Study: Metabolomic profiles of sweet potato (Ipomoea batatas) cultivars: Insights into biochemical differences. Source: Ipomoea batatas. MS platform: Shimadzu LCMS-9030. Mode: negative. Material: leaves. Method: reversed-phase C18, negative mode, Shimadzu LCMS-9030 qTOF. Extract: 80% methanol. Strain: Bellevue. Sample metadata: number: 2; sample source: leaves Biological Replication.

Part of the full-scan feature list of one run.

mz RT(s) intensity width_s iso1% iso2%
523.2773 267 7.1e3 5 29 13
492.2978 268 1.4e4 5 32 9
479.1967 268 2.8e4 9 25 12
553.2281 268 4.2e3 6 32 -
515.1206 269 3.3e4 39 - -
487.2559 269 1.1e5 11 27 6
441.2503 269 4.6e3 8 - -
971.4887 269 4.1e3 4 53 22
443.2296 269 5.4e3 7 - -
446.2485 270 5.1e3 11 - -
404.2014 270 4.8e3 5 25 -
445.2451 270 1.8e4 11 - -
665.3194 270 4.1e3 4 37 17
403.1980 271 2.1e4 5 - -
361.1874 271 7.2e3 6 - -
485.2401 272 8.5e3 7 30 -
445.0218 272 6.7e3 8 25 -
343.0830 272 5.6e3 7 - -
423.0400 272 3.5e5 7 - -
425.0399 273 3.2e4 7 18 -
327.2181 273 6.4e3 8 20 -
295.1224 273 4.8e3 5 23 -
424.0432 273 7.4e4 7 - -
939.1681 273 6.4e3 6 - -
869.0698 274 1.4e4 6 43 -
491.0275 274 9.0e3 8 24 13
423.1832 275 7.0e3 2 - -
343.0151 275 4.2e3 4 - -
213.1496 278 5.4e4 5 - -
643.1716 278 8.8e3 7 - -
193.0505 279 7.9e3 58 - -
214.1531 280 7.5e3 5 - -
461.0171 280 5.3e3 7 21 -
393.0292 280 1.4e5 8 20 9
648.2758 281 1.6e4 13 29 7
647.2724 281 4.0e4 14 - -
415.0112 281 4.1e3 8 - -
645.2570 282 5.4e3 7 35 -
519.2246 284 1.9e4 6 30 8
393.1532 284 4.5e3 2 - -
563.2146 284 3.9e4 5 33 -
603.2824 286 1.5e4 14 38 11
207.1391 287 4.9e3 6 - -
477.2139 289 1.4e4 6 28 -
561.2718 290 1.4e4 13 33 -
293.1761 293 1.1e4 7 22 -
239.0877 297 4.9e3 7 13 -
971.4888 298 4.7e3 4 55 -
487.2558 299 1.2e5 6 27 6
553.2277 299 5.3e3 6 32 -
445.2451 303 1.7e4 6 28 -
435.2160 304 4.4e3 7 - -
647.2722 308 9.6e3 6 36 -
603.2822 309 4.0e3 6 38 -
521.2768 314 5.1e3 10 37 -
493.2218 316 1.1e4 9 27 -
309.2073 326 6.0e3 6 21 -
447.2398 328 1.0e4 6 - -
449.2550 329 8.0e3 6 29 -
471.2608 345 4.9e3 6 - -
294.2158 360 4.2e3 6 - -
293.2124 361 2.0e4 6 - -
719.3513 363 5.9e3 7 40 -
493.2815 363 8.6e3 6 - -
461.2553 363 8.0e3 6 31 -
463.2706 365 8.3e3 6 31 -
720.2256 366 6.8e3 5 - -
719.2227 367 1.1e4 6 - -
557.2981 370 9.9e3 2 34 9
772.3627 372 4.4e3 14 - -
725.3777 373 4.1e3 14 - -
721.5739 373 7.3e3 14 - -
721.6064 373 4.5e3 6 - -
711.3382 373 8.1e4 15 36 42
771.3590 373 1.1e4 14 - -
722.0305 373 5.7e3 4 - -
721.9966 373 4.2e3 7 76 -
721.9668 373 4.2e3 6 92 -
721.3673 373 5.2e5 16 57 16
675.3615 373 1.1e5 14 38 11
774.3415 373 4.7e3 17 - -
723.2860 373 4.5e3 5 - -
722.1822 373 4.0e3 5 112 -
415.1466 373 4.0e3 7 - -
714.3398 374 1.2e4 15 33 14
722.5573 374 6.9e3 7 44 -
723.1566 374 5.9e3 6 - -
397.1358 374 9.7e3 14 - -
738.3571 374 7.8e3 7 - -
721.8354 374 4.2e3 2 58 -
722.0656 374 4.0e3 6 - -
722.1526 374 4.0e3 6 - -
773.3381 375 1.3e4 17 - -
675.5159 375 5.2e3 3 - -
703.2278 377 6.0e3 5 - -
789.1740 378 5.5e3 4 71 44
557.2978 378 6.1e3 3 39 -
697.3668 378 4.3e3 3 41 12
711.4990 379 4.0e3 2 - -
793.2973 380 2.9e4 17 - -
795.3017 380 5.6e3 16 - -
721.5096 380 8.5e3 6 - -
722.5271 380 5.9e3 16 51 -
789.3542 381 2.7e4 16 - -
805.3196 381 5.4e3 15 - -
807.3131 381 8.1e4 15 51 -
775.2869 381 6.2e3 15 - -
723.1029 381 5.0e3 7 - -
721.4781 381 1.3e4 5 - -
675.5158 381 6.0e3 1 - -
810.3191 381 4.3e3 15 37 -
794.3001 381 1.4e4 17 - -
790.3578 382 1.1e4 16 29 -
722.1257 382 4.2e3 5 71 26
809.3171 382 1.5e4 15 - -
723.2518 382 6.5e3 3 - -
734.2409 385 1.6e4 7 - -
820.1869 386 1.4e4 5 58 25
575.2544 386 8.0e3 13 33 -
527.2873 386 2.8e4 6 - -
733.2384 386 2.8e4 7 - -
819.1847 386 1.9e4 6 - -
735.2400 386 9.1e3 7 34 -
697.3670 386 4.9e3 6 38 13
528.2907 387 8.6e3 6 - -
721.5459 387 6.9e3 2 - -
311.2019 387 9.6e3 5 - -
347.1720 387 8.9e3 3 27 12
721.5306 388 4.6e3 1 - -
783.2306 388 6.7e3 8 60 31
561.3199 389 5.6e4 14 - -
560.4496 389 4.7e3 14 - -
549.2848 390 9.8e4 14 30 39
559.3139 390 5.3e5 15 46 -
559.5838 390 4.4e3 2 - -
559.9822 390 4.2e3 4 - -
559.6579 390 5.0e3 4 72 -
265.1482 392 8.7e3 8 16 7
406.2605 392 4.9e3 6 35 -
687.2327 392 9.1e3 6 59 32
562.3180 392 2.4e4 15 - -
474.2634 392 1.5e4 6 29 -
723.3824 393 1.2e5 6 39 -
713.3525 393 1.7e4 6 - -
677.3769 393 1.7e4 6 - -
773.1790 393 4.2e3 5 - -
528.2903 394 6.6e3 6 - -
809.3286 394 9.9e3 5 53 21
715.3522 394 6.7e3 6 37 -
714.3559 394 6.6e3 6 - -
527.2874 394 2.0e4 6 - -
518.2537 395 1.6e4 7 - -
723.5449 395 4.3e3 5 - -
519.2571 395 4.6e3 8 28 -
559.5849 396 4.6e3 3 - -
560.4757 397 5.8e3 4 61 -
552.2861 397 1.2e4 14 - -
611.2852 397 1.1e4 14 - -
609.3058 397 1.1e4 7 33 -
277.2175 397 1.0e4 7 - -
559.4116 397 1.3e4 5 - -
613.2336 397 1.3e4 6 - -
559.4678 397 8.1e3 6 - -
576.3040 397 5.7e3 7 - -
513.3081 398 3.1e4 7 33 -
559.4394 398 8.2e3 5 - -
560.8917 398 4.3e3 6 - -
614.2360 398 5.8e3 6 - -
502.2949 398 6.4e3 6 - -
130.9438 399 4.0e3 15 - -
678.3803 400 6.5e3 4 28 -
725.3886 401 1.3e4 4 25 6
795.3128 401 6.8e3 5 52 22
791.3702 401 6.5e3 4 45 15
810.3315 401 5.3e3 5 37 12
723.5470 401 4.6e3 2 - -
563.3208 402 7.0e3 14 - -
809.3287 402 9.9e3 5 - -
577.1582 402 9.2e3 1 - -
646.2612 403 6.6e3 21 - -
578.8738 404 4.7e3 6 - -
529.3029 404 1.9e4 6 32 9
476.2792 404 7.9e3 5 27 6
577.1485 405 4.3e4 3 - -
577.6565 405 4.6e3 13 - -
578.0266 405 4.4e3 13 - -
581.2758 405 5.8e3 15 24 -
578.9895 405 4.1e3 12 - -
578.0511 406 5.5e3 14 - -
577.4854 406 6.0e3 5 - -
578.2736 406 2.9e5 16 - -
593.2746 407 1.0e5 10 - -
580.2739 407 2.6e4 15 - -
578.8507 407 4.2e3 5 - -
595.2805 407 8.3e3 10 23 -
677.1959 407 7.7e3 7 41 -
577.9723 407 4.6e3 13 - -
577.7758 407 5.3e3 13 - -
577.8072 407 5.6e3 13 - -
577.2705 408 5.5e5 19 - -
